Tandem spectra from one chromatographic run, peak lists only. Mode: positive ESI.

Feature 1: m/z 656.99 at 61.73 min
No.        Mass       rel. int.
--------------------------------
1          157.122    478
2          175.133    999
3          176.137    103
4          227.200    457
5          233.175    439
6          389.251    183
7          447.293    227
8          505.335    278
9          563.375    273
10         621.417    320

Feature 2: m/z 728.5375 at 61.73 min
No.        Mass       rel. int.
--------------------------------
1          157.122    357
2          175.133    999
3          233.174    520
4          389.250    260
5          447.292    316
6          505.334    340
7          563.378    324
8          621.417    324
9          679.458    298
10         680.464    157

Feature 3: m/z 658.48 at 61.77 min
No.        Mass       rel. int.
--------------------------------
1          157.122    428
2          175.133    999
3          227.200    170
4          233.175    499
5          313.273    510
6          389.251    329
7          447.293    465
8          505.334    430
9          563.376    399
10         621.418    425

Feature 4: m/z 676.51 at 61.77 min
No.        Mass       rel. int.
--------------------------------
1          157.122    427
2          175.133    999
3          233.174    476
4          285.009    136
5          299.061    177
6          389.250    231
7          447.292    316
8          505.334    294
9          563.376    315
10         621.418    368

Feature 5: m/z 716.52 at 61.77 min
No.        Mass       rel. int.
--------------------------------
1          157.122    371
2          175.133    999
3          227.201    633
4          233.175    480
5          283.263    429
6          447.293    467
7          505.334    417
8          563.376    423
9          621.417    434
10         679.460    457

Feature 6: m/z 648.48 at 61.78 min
No.        Mass       rel. int.
--------------------------------
1          233.175    999
2          389.251    521
3          409.266    370
4          438.287    370
5          447.292    657
6          467.308    355
7          496.329    297
8          505.334    609
9          563.377    605
10         621.418    743

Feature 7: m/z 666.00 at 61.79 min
No.        Mass       rel. int.
--------------------------------
1          175.133    961
2          359.028    841
3          389.250    553
4          439.203    492
5          447.292    736
6          495.265    999
7          496.268    690
8          505.334    661
9          563.376    578
10         621.418    619

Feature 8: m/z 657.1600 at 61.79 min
No.        Mass       rel. int.
--------------------------------
1          157.122    440
2          175.133    999
3          227.200    320
4          233.174    476
5          389.250    247
6          447.292    340
7          505.334    377
8          563.376    335
9          621.418    364
10         622.421    109

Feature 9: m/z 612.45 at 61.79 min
No.        Mass       rel. int.
--------------------------------
1          175.133    972
2          227.200    619
3          233.175    427
4          285.009    684
5          325.273    841
6          327.289    999
7          447.292    511
8          505.334    505
9          563.376    456
10         577.518    788

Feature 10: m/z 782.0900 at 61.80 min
No.        Mass       rel. int.
--------------------------------
1          175.133    999
2          233.175    476
3          389.251    510
4          447.292    793
5          505.333    759
6          563.376    784
7          621.417    684
8          679.460    727
9          737.501    917
10         738.507    231

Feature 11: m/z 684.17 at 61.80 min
No.        Mass       rel. int.
--------------------------------
1          157.122    484
2          175.133    999
3          233.174    506
4          261.257    838
5          285.009    749
6          299.062    467
7          355.070    581
8          359.028    960
9          363.289    934
10         679.460    460

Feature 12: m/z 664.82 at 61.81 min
No.        Mass       rel. int.
--------------------------------
1          175.133    569
2          233.174    256
3          359.028    286
4          439.203    375
5          447.292    278
6          495.266    999
7          496.268    399
8          505.334    277
9          563.376    253
10         621.418    260

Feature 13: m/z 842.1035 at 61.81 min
No.        Mass       rel. int.
--------------------------------
1          117.091    904
2          175.133    522
3          389.250    614
4          447.293    865
5          505.334    863
6          563.377    896
7          621.417    860
8          679.460    999
9          737.501    906
10         795.543    712

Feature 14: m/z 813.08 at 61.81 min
No.        Mass       rel. int.
--------------------------------
1          175.133    792
2          184.073    691
3          389.251    632
4          447.292    809
5          505.334    877
6          563.377    955
7          621.418    988
8          679.460    999
9          737.500    928
10         795.543    643

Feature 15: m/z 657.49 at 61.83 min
No.        Mass       rel. int.
--------------------------------
1          157.122    395
2          175.133    999
3          227.201    239
4          233.174    474
5          389.250    305
6          447.292    422
7          505.333    425
8          563.376    414
9          621.417    468
10         622.421    153

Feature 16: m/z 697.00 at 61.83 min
No.        Mass       rel. int.
--------------------------------
1          175.133    359
2          283.263    238
3          389.250    320
4          447.293    388
5          505.335    335
6          511.243    999
7          512.246    335
8          563.376    262
9          621.417    280
10         679.458    280

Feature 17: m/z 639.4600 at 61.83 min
No.        Mass       rel. int.
--------------------------------
1          175.133    955
2          343.055    865
3          389.251    901
4          399.118    949
5          447.292    999
6          505.334    829
7          525.259    769
8          526.262    483
9          563.375    802
10         621.418    735

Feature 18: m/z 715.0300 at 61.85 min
No.        Mass       rel. int.
--------------------------------
1          157.122    428
2          160.043    269
3          162.022    287
4          175.133    999
5          227.200    558
6          233.175    486
7          283.263    280
8          505.335    265
9          621.418    290
10         679.460    308

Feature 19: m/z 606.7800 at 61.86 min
No.        Mass       rel. int.
--------------------------------
1          133.086    233
2          157.122    426
3          175.133    999
4          233.175    383
5          285.009    355
6          294.279    360
7          355.069    303
8          447.293    211
9          505.334    290
10         563.376    267

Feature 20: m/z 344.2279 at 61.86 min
No.        Mass       rel. int.
--------------------------------
1          57.071     40
2          71.086     43
3          87.045     42
4          89.060     999
5          90.064     51
6          98.985     721
7          133.086    383
8          134.089    28
9          174.992    90
10         177.112    42

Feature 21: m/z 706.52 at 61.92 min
No.        Mass       rel. int.
--------------------------------
1          233.175    999
2          327.077    705
3          447.292    507
4          453.219    882
5          505.333    525
6          563.376    535
7          579.360    634
8          621.418    627
9          635.423    572
10         679.460    663

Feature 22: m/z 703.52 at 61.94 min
No.        Mass       rel. int.
--------------------------------
1          157.122    418
2          175.133    999
3          233.175    520
4          389.250    517
5          447.293    713
6          453.218    421
7          505.334    735
8          563.376    680
9          621.417    740
10         679.460    839

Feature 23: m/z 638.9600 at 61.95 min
No.        Mass       rel. int.
--------------------------------
1          175.133    859
2          233.175    428
3          343.055    840
4          389.250    728
5          399.117    999
6          447.292    811
7          505.334    728
8          525.259    776
9          563.376    611
10         621.418    641

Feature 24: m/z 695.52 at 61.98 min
No.        Mass       rel. int.
--------------------------------
1          175.133    306
2          311.294    223
3          447.292    242
4          455.180    202
5          505.334    213
6          511.243    999
7          512.246    289
8          563.377    202
9          621.418    200
10         679.460    189

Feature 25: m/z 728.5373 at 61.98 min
No.        Mass       rel. int.
--------------------------------
1          157.122    393
2          175.133    999
3          233.175    548
4          389.250    364
5          447.292    417
6          505.334    410
7          559.188    280
8          563.376    372
9          621.417    378
10         679.459    440

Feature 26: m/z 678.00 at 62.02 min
No.        Mass       rel. int.
--------------------------------
1          175.133    58
2          399.118    104
3          447.293    29
4          455.180    424
5          456.183    70
6          495.266    45
7          511.243    999
8          512.246    199
9          563.377    29
10         621.419    29

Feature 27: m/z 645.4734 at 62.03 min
No.        Mass       rel. int.
--------------------------------
1          157.122    350
2          175.133    999
3          233.175    300
4          313.273    194
5          327.288    159
6          389.251    266
7          447.292    460
8          505.333    309
9          563.376    329
10         621.418    417

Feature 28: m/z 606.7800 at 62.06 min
No.        Mass       rel. int.
--------------------------------
1          133.086    260
2          157.122    448
3          175.133    999
4          217.104    181
5          233.174    376
6          294.279    253
7          389.252    242
8          447.292    414
9          505.334    354
10         563.377    369

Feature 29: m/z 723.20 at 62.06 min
No.        Mass       rel. int.
--------------------------------
1          157.122    440
2          175.133    999
3          233.174    451
4          389.250    382
5          447.293    478
6          453.218    346
7          505.334    468
8          563.376    489
9          621.417    549
10         679.459    679

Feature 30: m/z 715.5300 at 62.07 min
No.        Mass       rel. int.
--------------------------------
1          157.122    402
2          175.133    999
3          227.200    523
4          233.175    492
5          389.250    186
6          447.292    284
7          505.334    339
8          563.376    318
9          621.418    299
10         679.458    313

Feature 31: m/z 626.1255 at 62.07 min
No.        Mass       rel. int.
--------------------------------
1          157.122    473
2          175.133    999
3          227.200    714
4          233.174    415
5          296.295    310
6          339.289    291
7          447.292    385
8          505.334    378
9          563.376    335
10         621.418    439

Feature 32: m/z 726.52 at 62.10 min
No.        Mass       rel. int.
--------------------------------
1          157.122    316
2          175.133    851
3          233.174    410
4          389.250    821
5          447.292    999
6          505.334    887
7          559.188    353
8          563.376    888
9          621.417    788
10         679.460    808

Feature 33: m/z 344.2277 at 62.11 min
No.        Mass       rel. int.
--------------------------------
1          57.071     37
2          71.086     37
3          87.045     46
4          89.060     999
5          90.064     45
6          98.985     417
7          130.159    33
8          133.086    389
9          174.992    61
10         177.112    43

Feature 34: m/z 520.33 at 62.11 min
No.        Mass       rel. int.
--------------------------------
1          117.091    49
2          130.159    999
3          131.163    95
4          133.086    146
5          149.045    47
6          167.055    72
7          225.043    50
8          299.062    283
9          300.062    84
10         344.976    69

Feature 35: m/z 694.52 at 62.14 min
No.        Mass       rel. int.
--------------------------------
1          157.122    433
2          175.133    999
3          233.174    488
4          311.294    494
5          389.251    216
6          447.292    261
7          505.334    224
8          511.242    468
9          621.417    255
10         679.461    270

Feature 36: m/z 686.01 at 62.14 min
No.        Mass       rel. int.
--------------------------------
1          157.122    415
2          175.133    999
3          233.175    420
4          261.257    648
5          359.028    462
6          363.288    709
7          447.293    451
8          505.334    414
9          621.417    503
10         679.458    547

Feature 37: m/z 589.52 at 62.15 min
No.        Mass       rel. int.
--------------------------------
1          133.086    143
2          157.122    277
3          175.133    596
4          233.175    237
5          389.251    153
6          438.288    100
7          447.293    213
8          505.334    199
9          563.376    198
10         589.516    999

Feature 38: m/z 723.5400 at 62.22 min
No.        Mass       rel. int.
--------------------------------
1          157.122    421
2          175.133    999
3          233.174    431
4          389.251    397
5          447.292    498
6          453.218    425
7          505.335    436
8          563.376    451
9          621.418    470
10         679.459    472

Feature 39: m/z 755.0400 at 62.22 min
No.        Mass       rel. int.
--------------------------------
1          175.133    791
2          225.043    879
3          239.095    999
4          299.062    691
5          389.250    474
6          447.292    580
7          505.334    560
8          563.378    476
9          621.416    464
10         679.460    443

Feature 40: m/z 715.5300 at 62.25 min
No.        Mass       rel. int.
--------------------------------
1          157.122    411
2          175.133    999
3          227.200    702
4          233.174    509
5          389.249    254
6          447.293    428
7          505.335    370
8          563.374    306
9          621.419    391
10         679.460    463

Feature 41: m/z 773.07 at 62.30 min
No.        Mass       rel. int.
--------------------------------
1          175.133    661
2          184.073    999
3          225.043    410
4          233.175    350
5          239.095    381
6          299.061    266
7          621.417    194
8          645.405    426
9          679.461    224
10         737.501    209

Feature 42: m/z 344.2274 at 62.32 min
No.        Mass       rel. int.
--------------------------------
1          57.071     45
2          71.086     38
3          87.045     43
4          89.060     999
5          90.063     53
6          98.985     433
7          130.159    26
8          133.086    398
9          174.992    58
10         177.112    39

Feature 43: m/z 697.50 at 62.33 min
No.        Mass       rel. int.
--------------------------------
1          157.122    303
2          175.133    851
3          233.175    416
4          311.294    898
5          389.251    773
6          447.292    999
7          505.334    896
8          563.376    841
9          621.418    788
10         679.460    763

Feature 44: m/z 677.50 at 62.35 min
No.        Mass       rel. int.
--------------------------------
1          157.122    386
2          175.133    817
3          383.086    482
4          439.149    923
5          447.292    359
6          511.242    362
7          563.376    399
8          565.290    999
9          566.294    440
10         621.419    358

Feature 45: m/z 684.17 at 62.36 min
No.        Mass       rel. int.
--------------------------------
1          157.122    404
2          175.133    999
3          233.175    461
4          359.028    417
5          389.251    411
6          447.292    565
7          505.334    571
8          563.377    503
9          621.419    558
10         679.460    646

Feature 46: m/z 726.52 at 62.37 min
No.        Mass       rel. int.
--------------------------------
1          157.122    411
2          175.133    999
3          233.175    490
4          389.250    642
5          447.292    687
6          505.334    644
7          563.376    611
8          575.498    298
9          621.418    543
10         679.460    519

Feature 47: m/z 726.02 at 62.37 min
No.        Mass       rel. int.
--------------------------------
1          157.122    318
2          175.133    742
3          233.175    405
4          389.250    819
5          447.292    999
6          505.334    840
7          563.376    729
8          621.418    778
9          679.459    694
10         680.461    308

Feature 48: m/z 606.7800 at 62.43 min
No.        Mass       rel. int.
--------------------------------
1          133.086    214
2          157.122    344
3          175.133    744
4          233.175    304
5          294.279    999
6          389.251    312
7          447.293    473
8          467.308    187
9          505.335    373
10         563.376    354

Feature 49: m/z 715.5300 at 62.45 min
No.        Mass       rel. int.
--------------------------------
1          157.122    404
2          175.133    999
3          227.200    533
4          233.175    514
5          389.251    261
6          447.293    357
7          505.335    367
8          563.377    320
9          621.418    345
10         679.460    386

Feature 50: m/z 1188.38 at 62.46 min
No.        Mass       rel. int.
--------------------------------
1          268.978    125
2          285.009    807
3          286.010    142
4          299.061    746
5          300.062    156
6          344.976    121
7          355.070    814
8          356.070    203
9          359.028    999
10         360.028    253

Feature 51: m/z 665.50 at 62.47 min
No.        Mass       rel. int.
--------------------------------
1          157.122    371
2          175.133    832
3          233.175    378
4          389.251    332
5          447.293    495
6          495.266    671
7          505.335    480
8          563.375    390
9          621.419    482
10         663.534    999

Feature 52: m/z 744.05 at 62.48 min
No.        Mass       rel. int.
--------------------------------
1          233.174    999
2          299.061    623
3          389.251    569
4          447.293    665
5          505.334    663
6          563.377    689
7          621.417    718
8          679.460    816
9          737.501    867
10         738.505    422

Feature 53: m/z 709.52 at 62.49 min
No.        Mass       rel. int.
--------------------------------
1          157.122    388
2          175.133    999
3          233.174    406
4          509.282    339
5          541.382    249
6          597.442    949
7          598.446    415
8          621.415    183
9          635.422    503
10         636.426    255

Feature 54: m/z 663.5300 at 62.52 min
No.        Mass       rel. int.
--------------------------------
1          157.122    194
2          175.133    417
3          233.174    182
4          439.203    341
5          447.292    207
6          495.265    837
7          496.269    293
8          505.335    233
9          621.418    220
10         663.535    999

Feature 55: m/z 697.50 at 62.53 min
No.        Mass       rel. int.
--------------------------------
1          175.133    946
2          233.175    455
3          311.294    938
4          389.251    878
5          447.292    999
6          505.334    902
7          563.376    787
8          621.418    990
9          622.421    382
10         679.459    760

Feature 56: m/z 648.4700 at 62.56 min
No.        Mass       rel. int.
--------------------------------
1          157.122    477
2          175.133    999
3          233.174    459
4          389.250    342
5          447.293    408
6          467.309    206
7          496.329    206
8          505.333    395
9          563.376    391
10         621.418    448

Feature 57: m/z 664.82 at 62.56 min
No.        Mass       rel. int.
--------------------------------
1          157.122    343
2          175.133    798
3          233.175    301
4          439.203    443
5          447.292    316
6          495.266    999
7          496.267    416
8          505.335    315
9          563.375    302
10         621.419    349

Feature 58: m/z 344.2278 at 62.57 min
No.        Mass       rel. int.
--------------------------------
1          57.071     33
2          87.045     43
3          89.060     999
4          90.064     44
5          98.985     374
6          116.144    35
7          130.159    31
8          133.086    381
9          174.992    45
10         177.112    42

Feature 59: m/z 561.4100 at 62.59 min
No.        Mass       rel. int.
--------------------------------
1          117.091    248
2          157.122    108
3          171.099    125
4          173.078    147
5          175.133    212
6          294.279    380
7          301.141    264
8          413.266    999
9          447.293    96
10         505.334    96

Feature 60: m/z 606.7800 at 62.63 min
No.        Mass       rel. int.
--------------------------------
1          133.086    249
2          157.122    375
3          175.133    708
4          225.043    139
5          233.175    289
6          294.279    999
7          389.250    172
8          447.291    158
9          505.334    164
10         563.376    190

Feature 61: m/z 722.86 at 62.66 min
No.        Mass       rel. int.
--------------------------------
1          157.122    417
2          175.133    999
3          233.174    497
4          389.250    354
5          447.292    558
6          453.219    388
7          505.334    507
8          563.376    512
9          621.418    557
10         679.459    660

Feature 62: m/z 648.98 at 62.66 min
No.        Mass       rel. int.
--------------------------------
1          157.122    441
2          175.133    999
3          233.174    400
4          343.055    112
5          389.249    205
6          447.293    265
7          467.309    154
8          505.334    259
9          563.375    221
10         621.416    307

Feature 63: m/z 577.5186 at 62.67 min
No.        Mass       rel. int.
--------------------------------
1          57.034     163
2          59.050     999
3          69.071     42
4          81.070     64
5          83.086     44
6          87.045     170
7          95.086     60
8          99.081     71
9          115.076    100
10         117.091    153

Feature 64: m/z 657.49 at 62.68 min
No.        Mass       rel. int.
--------------------------------
1          157.122    249
2          175.133    555
3          233.174    249
4          278.284    509
5          296.294    999
6          314.305    354
7          447.293    228
8          505.334    246
9          563.376    263
10         621.417    241

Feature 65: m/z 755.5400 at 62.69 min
No.        Mass       rel. int.
--------------------------------
1          175.133    738
2          233.175    372
3          389.250    779
4          447.292    999
5          505.334    955
6          563.376    876
7          621.418    870
8          679.460    890
9          680.464    346
10         737.501    751

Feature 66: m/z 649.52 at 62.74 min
No.        Mass       rel. int.
--------------------------------
1          157.122    400
2          175.133    933
3          233.174    381
4          343.055    165
5          389.251    184
6          447.292    211
7          505.333    219
8          563.376    208
9          621.418    250
10         649.519    999

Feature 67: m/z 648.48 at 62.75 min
No.        Mass       rel. int.
--------------------------------
1          157.122    489
2          175.133    999
3          233.174    421
4          389.250    302
5          438.286    233
6          447.292    358
7          467.308    250
8          505.334    310
9          563.377    380
10         621.418    424

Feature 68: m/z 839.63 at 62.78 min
No.        Mass       rel. int.
--------------------------------
1          175.133    999
2          191.143    395
3          233.175    525
4          505.331    344
5          563.375    359
6          621.416    406
7          679.457    550
8          691.526    685
9          737.503    533
10         795.538    516

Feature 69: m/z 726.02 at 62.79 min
No.        Mass       rel. int.
--------------------------------
1          175.133    792
2          225.042    485
3          285.009    629
4          299.062    837
5          389.251    830
6          447.293    999
7          505.334    980
8          563.376    830
9          621.419    863
10         679.459    823

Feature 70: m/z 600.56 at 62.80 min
No.        Mass       rel. int.
--------------------------------
1          175.133    173
2          299.257    124
3          313.273    959
4          314.277    207
5          325.273    654
6          326.276    136
7          327.289    999
8          328.293    239
9          565.518    539
10         566.519    263

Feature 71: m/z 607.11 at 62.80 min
No.        Mass       rel. int.
--------------------------------
1          133.086    119
2          157.122    215
3          167.055    90
4          175.133    566
5          225.043    229
6          233.175    109
7          239.094    325
8          294.279    999
9          299.062    100
10         605.511    266

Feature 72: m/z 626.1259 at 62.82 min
No.        Mass       rel. int.
--------------------------------
1          157.122    455
2          175.133    999
3          227.200    876
4          233.175    406
5          294.279    241
6          389.251    399
7          447.292    485
8          505.334    496
9          563.376    470
10         621.418    544

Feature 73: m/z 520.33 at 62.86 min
No.        Mass       rel. int.
--------------------------------
1          117.091    52
2          130.159    999
3          131.162    96
4          133.086    176
5          149.045    56
6          167.055    92
7          299.061    329
8          300.062    98
9          301.059    57
10         344.976    83

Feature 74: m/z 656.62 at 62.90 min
No.        Mass       rel. int.
--------------------------------
1          157.122    114
2          175.133    246
3          252.268    120
4          264.268    531
5          265.252    163
6          282.279    999
7          283.283    223
8          300.289    350
9          620.598    176
10         638.607    185

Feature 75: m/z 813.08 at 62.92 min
No.        Mass       rel. int.
--------------------------------
1          175.133    700
2          285.278    500
3          389.251    678
4          447.292    879
5          505.335    883
6          563.377    848
7          621.418    999
8          679.460    935
9          737.502    864
10         795.545    731

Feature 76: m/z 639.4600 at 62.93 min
No.        Mass       rel. int.
--------------------------------
1          157.122    350
2          175.133    973
3          233.175    389
4          313.198    326
5          331.209    342
6          389.251    857
7          447.293    917
8          505.335    999
9          563.377    803
10         621.419    696

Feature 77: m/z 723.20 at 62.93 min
No.        Mass       rel. int.
--------------------------------
1          175.133    387
2          223.063    235
3          225.043    518
4          285.009    822
5          299.061    999
6          300.062    278
7          355.070    545
8          359.028    486
9          621.418    233
10         679.459    258

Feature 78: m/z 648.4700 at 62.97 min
No.        Mass       rel. int.
--------------------------------
1          233.174    999
2          389.250    590
3          438.287    512
4          447.292    752
5          467.308    435
6          496.329    467
7          505.334    817
8          525.351    422
9          563.376    795
10         621.418    996

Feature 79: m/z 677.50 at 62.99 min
No.        Mass       rel. int.
--------------------------------
1          157.122    405
2          175.133    999
3          233.174    416
4          383.086    486
5          439.149    780
6          447.293    477
7          505.334    551
8          563.376    531
9          565.290    938
10         621.419    522

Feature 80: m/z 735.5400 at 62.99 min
No.        Mass       rel. int.
--------------------------------
1          157.122    402
2          175.133    999
3          184.073    706
4          225.043    637
5          233.174    508
6          299.061    659
7          447.293    353
8          505.333    342
9          563.375    434
10         679.461    410

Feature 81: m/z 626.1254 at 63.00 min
No.        Mass       rel. int.
--------------------------------
1          157.122    503
2          175.133    999
3          227.200    909
4          233.175    439
5          325.273    386
6          327.288    330
7          447.292    377
8          505.335    303
9          563.377    341
10         621.417    367

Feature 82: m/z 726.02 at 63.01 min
No.        Mass       rel. int.
--------------------------------
1          175.133    833
2          233.174    393
3          299.062    363
4          389.250    838
5          447.293    999
6          505.334    951
7          563.376    913
8          621.418    831
9          679.460    778
10         680.463    357

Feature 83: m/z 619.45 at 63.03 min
No.        Mass       rel. int.
--------------------------------
1          157.122    459
2          175.133    999
3          203.179    198
4          233.174    412
5          269.226    167
6          389.251    350
7          447.293    499
8          467.309    168
9          505.335    507
10         563.376    515

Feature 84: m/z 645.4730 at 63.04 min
No.        Mass       rel. int.
--------------------------------
1          157.122    416
2          175.133    999
3          233.174    432
4          389.250    471
5          447.292    677
6          505.334    630
7          563.376    613
8          564.379    178
9          621.418    647
10         622.421    201

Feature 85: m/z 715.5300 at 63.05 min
No.        Mass       rel. int.
--------------------------------
1          157.122    290
2          175.133    634
3          187.075    999
4          227.200    605
5          233.174    323
6          447.292    313
7          505.334    250
8          563.372    287
9          621.418    353
10         679.460    305

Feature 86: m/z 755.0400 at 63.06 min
No.        Mass       rel. int.
--------------------------------
1          175.133    982
2          233.174    438
3          389.250    767
4          447.292    992
5          505.335    951
6          563.376    979
7          621.418    999
8          679.460    904
9          680.464    388
10         737.502    805

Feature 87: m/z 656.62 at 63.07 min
No.        Mass       rel. int.
--------------------------------
1          252.268    172
2          264.269    464
3          265.249    84
4          282.279    999
5          283.281    237
6          300.289    341
7          301.292    114
8          620.599    160
9          638.606    188
10         639.612    164

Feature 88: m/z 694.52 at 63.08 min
No.        Mass       rel. int.
--------------------------------
1          157.122    411
2          175.133    999
3          233.174    476
4          311.294    272
5          389.250    233
6          447.292    332
7          505.334    271
8          563.377    277
9          621.419    266
10         679.460    256

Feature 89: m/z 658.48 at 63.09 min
No.        Mass       rel. int.
--------------------------------
1          175.133    316
2          264.268    552
3          265.252    165
4          282.279    999
5          283.283    268
6          300.289    353
7          447.293    183
8          505.334    165
9          563.376    155
10         621.419    165

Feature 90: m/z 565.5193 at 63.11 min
No.        Mass       rel. int.
--------------------------------
1          57.034     240
2          57.071     305
3          59.050     999
4          71.086     300
5          81.071     195
6          83.086     163
7          85.102     193
8          87.045     181
9          89.060     263
10         95.086     213

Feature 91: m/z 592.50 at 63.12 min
No.        Mass       rel. int.
--------------------------------
1          149.060    137
2          167.056    115
3          175.133    198
4          239.095    348
5          285.009    999
6          286.010    232
7          299.061    425
8          355.070    563
9          356.070    190
10         418.995    129

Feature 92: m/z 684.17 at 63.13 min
No.        Mass       rel. int.
--------------------------------
1          157.122    454
2          175.133    999
3          233.174    460
4          389.251    380
5          447.292    451
6          505.334    461
7          563.377    463
8          621.418    521
9          679.460    565
10         680.464    221

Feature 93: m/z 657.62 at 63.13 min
No.        Mass       rel. int.
--------------------------------
1          175.133    344
2          233.175    153
3          264.268    551
4          282.279    999
5          283.283    222
6          300.289    350
7          447.292    140
8          620.597    165
9          621.418    146
10         638.608    160

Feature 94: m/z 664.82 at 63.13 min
No.        Mass       rel. int.
--------------------------------
1          157.122    268
2          175.133    619
3          233.174    273
4          439.202    383
5          447.292    294
6          495.265    999
7          496.268    409
8          505.334    310
9          563.375    290
10         621.417    358

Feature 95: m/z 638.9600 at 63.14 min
No.        Mass       rel. int.
--------------------------------
1          157.122    339
2          175.133    742
3          233.175    398
4          331.208    272
5          389.250    764
6          447.292    999
7          505.334    854
8          506.338    247
9          563.376    704
10         621.418    687

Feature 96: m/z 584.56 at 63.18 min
No.        Mass       rel. int.
--------------------------------
1          123.117    75
2          137.133    40
3          227.200    41
4          239.237    165
5          257.247    52
6          285.242    49
7          313.273    999
8          325.273    153
9          341.304    53
10         551.504    767

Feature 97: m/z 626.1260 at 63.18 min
No.        Mass       rel. int.
--------------------------------
1          157.122    388
2          175.133    895
3          227.201    999
4          233.175    430
5          325.273    301
6          389.251    353
7          447.292    452
8          505.334    474
9          563.376    406
10         621.419    567

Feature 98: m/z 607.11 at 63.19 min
No.        Mass       rel. int.
--------------------------------
1          133.086    137
2          157.123    387
3          175.133    999
4          233.174    382
5          389.250    121
6          447.293    293
7          495.260    104
8          505.333    127
9          563.374    306
10         583.396    109

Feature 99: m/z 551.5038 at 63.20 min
No.        Mass       rel. int.
--------------------------------
1          57.071     999
2          59.050     509
3          67.055     231
4          69.071     244
5          71.086     899
6          81.071     401
7          83.086     320
8          85.102     565
9          95.086     665
10         109.102    297

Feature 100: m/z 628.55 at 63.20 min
No.        Mass       rel. int.
--------------------------------
1          157.122    365
2          175.133    703
3          227.200    999
4          233.175    317
5          313.275    452
6          389.251    273
7          447.292    339
8          505.334    328
9          551.504    394
10         621.417    310

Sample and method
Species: Theonella swinhoei
Acquired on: Q Exactive
Preparation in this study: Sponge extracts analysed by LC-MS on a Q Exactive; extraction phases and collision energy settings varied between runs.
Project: Theonella swinhoei (white chemotype)
Repository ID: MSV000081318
